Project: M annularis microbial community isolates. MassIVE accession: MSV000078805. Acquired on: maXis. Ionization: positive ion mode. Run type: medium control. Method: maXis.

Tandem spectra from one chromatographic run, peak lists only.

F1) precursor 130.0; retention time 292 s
[96.5=57 / 105.1=43 / 106.5=24 / 107.0=100 / 107.5=77 / 108.0=50 / 108.0=90 / 111.0=23 / 115.5=81 / 116.9=64 / 118.1=20 / 127.0=64 / 130.0=57 / 130.2=54]

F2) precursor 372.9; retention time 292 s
[151.4=37 / 207.4=39 / 241.4=35 / 253.9=35 / 291.9=34 / 298.4=33 / 321.4=37 / 325.6=35 / 329.9=37 / 336.9=48 / 351.9=40 / 354.9=100 / 370.9=34 / 372.9=61]

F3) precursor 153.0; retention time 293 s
[101.6=30 / 111.0=45 / 114.0=36 / 116.9=47 / 117.9=32 / 125.0=53 / 128.0=52 / 128.0=30 / 129.0=37 / 134.9=100 / 144.0=30 / 147.0=44 / 150.0=28 / 153.0=44]

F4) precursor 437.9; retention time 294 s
[216.9=64 / 234.8=56 / 246.4=58 / 332.9=74 / 338.2=62 / 360.9=58 / 367.4=61 / 370.9=67 / 378.9=100 / 379.9=100 / 390.9=58 / 396.9=73 / 414.9=79 / 438.2=63]

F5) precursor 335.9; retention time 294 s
[197.9=42 / 250.1=39 / 261.4=37 / 272.9=35 / 290.9=37 / 293.4=39 / 294.9=100 / 300.4=39 / 303.1=36 / 304.2=37 / 311.9=35 / 312.9=53 / 316.9=40 / 319.9=38]

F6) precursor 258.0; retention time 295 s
[159.1=36 / 162.4=35 / 180.9=42 / 180.9=41 / 197.0=50 / 200.9=36 / 221.5=47 / 222.4=39 / 234.8=43 / 234.9=100 / 236.9=37 / 238.0=37 / 253.0=82 / 258.0=42]

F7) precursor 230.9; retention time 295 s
[154.0=52 / 164.9=68 / 176.0=55 / 178.5=52 / 187.1=56 / 189.0=52 / 191.9=66 / 192.9=52 / 195.6=56 / 199.0=51 / 201.5=56 / 203.9=57 / 229.1=56 / 230.9=100]

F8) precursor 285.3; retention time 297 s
[123.1=28 / 184.0=32 / 212.5=36 / 226.9=29 / 235.0=33 / 240.9=33 / 243.9=29 / 244.9=100 / 245.9=36 / 245.9=29 / 255.6=30 / 262.4=30 / 269.9=29 / 270.9=53]

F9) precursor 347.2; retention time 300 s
[147.0=49 / 211.1=35 / 232.9=42 / 266.9=39 / 287.6=39 / 290.9=54 / 299.9=39 / 302.9=100 / 303.9=50 / 305.9=47 / 311.6=44 / 322.9=39 / 331.0=42 / 331.9=53]

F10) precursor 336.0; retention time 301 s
[198.4=39 / 208.9=32 / 254.9=50 / 276.9=33 / 288.9=43 / 291.9=34 / 292.9=37 / 294.9=100 / 295.9=42 / 296.9=36 / 312.9=40 / 314.9=53 / 315.9=47 / 331.0=37]

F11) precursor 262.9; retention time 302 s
[104.5=51 / 134.0=39 / 165.9=37 / 183.9=46 / 198.5=55 / 198.9=54 / 199.0=42 / 226.9=48 / 227.4=40 / 235.0=47 / 242.9=45 / 244.9=100 / 261.1=39 / 262.9=77]

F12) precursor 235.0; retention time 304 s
[103.5=25 / 174.9=35 / 183.9=30 / 188.0=23 / 198.9=49 / 200.9=39 / 203.0=24 / 208.0=24 / 209.9=31 / 216.9=47 / 218.9=36 / 230.9=37 / 232.9=36 / 235.0=100]

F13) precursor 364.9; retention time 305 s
[221.9=51 / 263.9=55 / 272.9=51 / 289.9=57 / 294.9=54 / 295.0=53 / 298.9=55 / 310.9=54 / 323.9=57 / 330.9=64 / 331.9=57 / 332.2=62 / 336.9=100 / 363.3=52]

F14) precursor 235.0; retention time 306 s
[153.0=18 / 169.0=17 / 170.9=18 / 182.9=19 / 184.1=19 / 188.0=19 / 198.9=22 / 199.4=20 / 210.0=21 / 212.0=21 / 216.9=24 / 226.0=18 / 233.0=18 / 235.0=100]

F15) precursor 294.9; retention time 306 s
[159.0=55 / 192.9=57 / 197.0=62 / 214.9=82 / 232.4=51 / 232.9=100 / 240.2=77 / 242.9=66 / 258.0=57 / 258.9=64 / 261.9=50 / 269.9=56 / 276.9=50 / 294.9=77]

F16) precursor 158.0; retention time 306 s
[107.0=62 / 107.0=100 / 117.0=27 / 120.9=23 / 125.0=61 / 127.0=24 / 134.0=66 / 134.5=54 / 135.0=25 / 135.0=51 / 136.9=25 / 139.6=34 / 143.0=33 / 153.0=29]

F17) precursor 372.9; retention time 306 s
[177.8=34 / 199.0=32 / 240.9=30 / 253.2=28 / 293.9=31 / 301.4=36 / 328.0=34 / 328.4=30 / 336.9=55 / 347.9=30 / 348.9=30 / 351.9=34 / 354.9=100 / 355.9=30]

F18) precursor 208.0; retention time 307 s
[106.3=31 / 141.0=33 / 157.0=31 / 165.9=33 / 167.0=39 / 173.0=29 / 173.4=35 / 175.1=31 / 184.0=32 / 185.0=100 / 185.1=34 / 191.9=32 / 192.6=34 / 195.0=31]

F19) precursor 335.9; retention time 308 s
[156.5=29 / 243.1=34 / 254.9=30 / 259.9=34 / 265.2=34 / 268.9=33 / 277.9=35 / 288.9=35 / 294.9=100 / 300.9=36 / 312.9=32 / 317.2=32 / 317.9=30 / 335.9=56]

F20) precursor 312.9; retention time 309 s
[137.5=36 / 174.9=34 / 212.9=34 / 251.9=37 / 258.9=48 / 262.4=36 / 274.6=44 / 276.9=51 / 278.4=35 / 281.9=40 / 286.5=35 / 290.9=36 / 294.9=100 / 312.9=62]

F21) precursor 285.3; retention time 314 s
[152.6=27 / 219.9=21 / 225.0=24 / 230.9=23 / 235.0=22 / 235.4=24 / 242.9=30 / 243.9=26 / 244.9=66 / 252.1=21 / 260.9=22 / 262.0=21 / 269.9=100 / 278.9=21]

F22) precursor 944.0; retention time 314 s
[611.5=30 / 707.0=32 / 746.7=47 / 750.7=31 / 770.0=41 / 818.9=28 / 821.2=55 / 821.6=47 / 846.7=39 / 848.7=36 / 852.6=31 / 888.4=48 / 890.6=28 / 944.0=100]

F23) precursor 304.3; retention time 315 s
[209.2=52 / 217.9=47 / 235.4=46 / 242.9=43 / 260.9=58 / 263.9=73 / 269.9=42 / 272.6=47 / 272.9=53 / 280.4=51 / 281.9=50 / 286.9=46 / 299.9=56 / 304.3=100]

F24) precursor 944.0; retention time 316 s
[512.8=25 / 587.8=25 / 614.8=27 / 695.7=39 / 698.8=36 / 703.7=21 / 773.2=31 / 781.8=23 / 792.8=51 / 880.6=39 / 886.8=22 / 938.0=35 / 944.0=100 / 944.0=62]

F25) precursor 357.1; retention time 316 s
[150.0=56 / 224.9=58 / 262.9=62 / 279.2=57 / 282.9=56 / 288.9=100 / 290.4=73 / 290.9=53 / 300.9=63 / 327.9=58 / 328.9=66 / 338.9=53 / 339.9=66 / 346.5=62]

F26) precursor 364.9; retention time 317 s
[230.9=54 / 251.9=51 / 284.9=52 / 295.9=52 / 299.9=100 / 312.9=62 / 315.4=54 / 330.9=53 / 333.1=49 / 341.1=59 / 343.9=59 / 344.4=59 / 350.5=58 / 353.9=51]

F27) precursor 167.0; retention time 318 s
[105.5=25 / 123.3=21 / 126.0=100 / 134.0=21 / 141.5=23 / 144.0=45 / 145.5=25 / 146.0=30 / 146.5=22 / 149.1=21 / 150.0=23 / 150.9=27 / 152.5=23 / 154.5=22]

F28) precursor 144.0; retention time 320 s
[96.5=21 / 102.0=29 / 104.0=32 / 122.0=100 / 122.0=27 / 123.7=8 / 125.0=31 / 126.0=4 / 132.0=30 / 134.0=32 / 144.0=34]

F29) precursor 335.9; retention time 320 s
[197.9=38 / 250.9=35 / 252.9=40 / 276.9=81 / 278.9=35 / 285.4=39 / 294.9=76 / 301.9=38 / 303.9=38 / 306.9=42 / 310.2=35 / 312.9=100 / 316.2=35 / 316.9=37]

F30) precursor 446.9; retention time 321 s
[271.9=52 / 324.9=57 / 365.1=50 / 368.9=100 / 372.4=62 / 388.0=55 / 390.9=53 / 414.9=98 / 415.0=47 / 417.8=51 / 425.8=54 / 426.2=77 / 426.9=49 / 446.9=50]

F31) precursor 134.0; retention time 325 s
[98.5=77 / 103.0=65 / 107.0=75 / 110.0=52 / 116.0=75 / 116.1=14 / 116.9=100 / 116.9=85 / 120.5=6 / 121.1=54 / 125.0=81 / 134.0=71]

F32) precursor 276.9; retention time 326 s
[157.0=15 / 158.9=15 / 180.9=24 / 183.1=17 / 198.9=32 / 199.0=17 / 216.9=43 / 235.0=100 / 236.0=34 / 238.9=15 / 248.9=18 / 253.0=26 / 254.0=16 / 255.5=16]

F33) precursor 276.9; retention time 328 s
[116.9=18 / 176.9=12 / 180.9=17 / 198.7=12 / 198.9=57 / 216.9=42 / 230.9=22 / 235.0=100 / 236.0=22 / 236.9=29 / 252.9=14 / 253.0=27 / 258.0=20 / 275.1=13]

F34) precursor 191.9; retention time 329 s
[116.9=43 / 127.9=48 / 134.0=47 / 134.9=70 / 146.1=40 / 146.5=56 / 153.0=100 / 155.0=40 / 157.5=47 / 166.9=50 / 174.1=42 / 175.0=57 / 176.9=43 / 181.0=54]

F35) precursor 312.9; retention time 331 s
[227.4=36 / 260.9=39 / 271.9=39 / 276.9=61 / 278.6=37 / 278.9=35 / 283.0=37 / 283.9=36 / 286.9=37 / 294.9=100 / 295.9=44 / 299.9=65 / 302.4=39 / 310.9=34]

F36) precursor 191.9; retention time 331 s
[134.9=100 / 143.1=44 / 149.9=32 / 150.0=27 / 160.4=33 / 171.9=51 / 174.1=25 / 177.0=31 / 185.0=30 / 187.6=30 / 188.8=12 / 189.0=35 / 189.5=38 / 189.7=13]

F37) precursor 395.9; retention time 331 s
[227.9=59 / 283.1=51 / 300.4=50 / 302.8=64 / 314.9=44 / 315.0=49 / 321.9=45 / 328.4=45 / 343.0=57 / 349.9=50 / 354.9=62 / 377.9=100 / 378.9=58 / 380.9=52]

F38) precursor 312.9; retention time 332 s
[207.9=22 / 210.9=21 / 237.9=23 / 242.9=20 / 269.9=24 / 272.9=20 / 276.9=59 / 287.9=21 / 288.9=25 / 290.9=23 / 294.4=22 / 294.9=100 / 295.9=25 / 312.9=32]

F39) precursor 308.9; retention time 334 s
[187.4=48 / 216.9=53 / 248.9=47 / 251.9=50 / 260.9=50 / 276.9=51 / 278.1=50 / 282.2=52 / 283.9=63 / 286.3=52 / 286.9=54 / 287.9=57 / 291.0=56 / 292.9=100]

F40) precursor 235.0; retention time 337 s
[134.9=21 / 153.0=29 / 176.9=19 / 178.9=20 / 186.9=20 / 197.0=20 / 198.9=30 / 200.9=22 / 203.9=23 / 212.9=21 / 213.9=31 / 216.9=24 / 222.9=19 / 235.0=100]

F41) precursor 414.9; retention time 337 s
[213.9=69 / 292.9=53 / 316.9=63 / 340.9=53 / 342.9=64 / 348.0=58 / 359.9=52 / 365.8=60 / 366.9=55 / 370.9=69 / 371.2=100 / 373.4=63 / 390.9=49 / 406.4=66]

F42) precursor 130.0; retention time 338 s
[106.5=42 / 116.9=22 / 119.3=31 / 130.0=29 / 130.0=27 / 130.1=27 / 130.2=100]

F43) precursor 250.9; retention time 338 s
[181.0=24 / 192.0=28 / 194.9=25 / 199.9=25 / 201.0=24 / 214.9=32 / 216.9=62 / 221.9=35 / 230.9=29 / 232.9=28 / 235.0=100 / 242.4=25 / 248.9=28 / 250.9=34]

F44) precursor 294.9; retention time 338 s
[214.9=72 / 215.1=42 / 225.0=48 / 232.9=100 / 233.9=43 / 246.9=46 / 249.0=47 / 250.9=53 / 251.8=45 / 258.9=47 / 260.9=59 / 269.9=55 / 271.1=43 / 282.6=46]

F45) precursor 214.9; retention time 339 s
[116.0=51 / 126.0=50 / 153.0=49 / 158.1=56 / 165.9=54 / 178.5=65 / 185.1=54 / 189.0=56 / 190.0=57 / 194.0=59 / 200.9=91 / 206.0=52 / 210.0=100 / 213.0=61]

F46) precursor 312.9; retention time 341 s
[258.9=34 / 261.9=25 / 270.4=26 / 270.9=27 / 276.9=42 / 277.9=26 / 280.9=32 / 281.9=27 / 294.9=100 / 295.9=45 / 296.9=33 / 311.1=24 / 312.9=49 / 313.2=23]

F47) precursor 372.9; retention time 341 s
[101.1=37 / 266.9=35 / 272.9=47 / 291.9=41 / 292.9=34 / 300.2=40 / 328.9=39 / 330.1=37 / 331.2=47 / 338.4=35 / 339.9=43 / 354.9=100 / 360.4=37 / 363.0=42]

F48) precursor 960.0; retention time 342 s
[233.5=36 / 234.4=28 / 540.3=39 / 644.8=58 / 744.6=31 / 797.6=42 / 813.1=35 / 848.6=39 / 876.3=35 / 894.6=36 / 898.6=51 / 906.6=31 / 960.0=100 / 960.1=31]

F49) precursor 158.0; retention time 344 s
[98.0=33 / 107.0=36 / 112.0=36 / 116.0=31 / 117.0=34 / 125.0=33 / 125.0=39 / 125.0=54 / 133.8=36 / 134.0=100 / 140.0=32 / 143.0=92 / 153.0=31 / 158.2=36]

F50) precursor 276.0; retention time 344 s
[141.5=29 / 180.9=62 / 183.9=39 / 195.0=28 / 198.9=32 / 213.9=36 / 216.9=69 / 235.0=100 / 236.9=54 / 240.9=27 / 242.4=30 / 247.9=33 / 253.0=68 / 258.0=46]

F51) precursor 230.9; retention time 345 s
[116.0=65 / 153.9=80 / 158.9=72 / 159.9=68 / 182.9=78 / 189.1=72 / 191.9=68 / 192.4=65 / 197.5=81 / 199.6=100 / 204.5=87 / 206.1=94 / 206.5=71 / 218.9=88]

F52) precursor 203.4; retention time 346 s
[135.1=51 / 139.0=48 / 143.0=43 / 156.0=41 / 164.9=52 / 167.0=57 / 177.3=42 / 178.1=50 / 182.9=50 / 183.4=62 / 184.0=43 / 187.6=42 / 200.6=43 / 200.9=100]

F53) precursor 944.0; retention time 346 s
[410.8=38 / 540.3=27 / 803.6=25 / 820.6=22 / 839.2=28 / 839.3=25 / 845.2=29 / 860.7=23 / 871.6=30 / 877.7=24 / 903.6=21 / 907.1=24 / 944.0=100 / 944.1=22]

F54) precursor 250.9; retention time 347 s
[146.9=28 / 149.9=28 / 154.8=27 / 164.0=31 / 179.9=25 / 194.9=30 / 196.9=29 / 198.9=37 / 214.9=37 / 228.4=29 / 230.9=44 / 232.9=42 / 235.0=100 / 248.9=29]

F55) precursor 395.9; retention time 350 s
[97.1=55 / 275.5=57 / 291.3=47 / 295.9=67 / 336.4=64 / 336.9=55 / 340.4=49 / 357.9=60 / 358.4=50 / 369.9=52 / 377.9=100 / 378.9=98 / 379.0=50 / 387.9=48]

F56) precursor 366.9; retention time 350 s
[184.9=71 / 243.9=70 / 264.4=94 / 270.2=71 / 274.1=81 / 289.9=61 / 290.9=63 / 300.9=70 / 305.9=100 / 317.1=71 / 317.2=91 / 320.9=71 / 330.5=81 / 337.9=64]

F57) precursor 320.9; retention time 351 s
[222.9=59 / 263.1=48 / 287.9=48 / 296.1=50 / 297.4=52 / 297.9=51 / 298.4=48 / 298.9=55 / 299.9=100 / 300.9=88 / 304.6=56 / 305.9=52 / 307.4=61 / 308.9=49]

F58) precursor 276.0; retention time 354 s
[170.0=10 / 186.9=15 / 194.9=10 / 198.9=34 / 199.0=20 / 214.9=16 / 223.4=10 / 235.0=100 / 236.0=14 / 237.0=10 / 253.0=29 / 258.0=13 / 261.9=11 / 272.4=10]

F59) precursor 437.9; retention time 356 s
[230.9=50 / 310.9=51 / 321.9=50 / 350.9=48 / 351.8=65 / 354.2=60 / 366.9=100 / 368.9=71 / 396.9=57 / 398.9=60 / 408.0=56 / 414.2=52 / 414.9=64 / 418.9=55]

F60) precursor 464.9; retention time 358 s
[273.1=58 / 291.0=56 / 311.9=54 / 355.1=51 / 396.8=50 / 403.3=83 / 405.2=50 / 406.8=62 / 416.8=100 / 419.2=76 / 420.8=56 / 436.9=52 / 438.0=53 / 464.9=60]
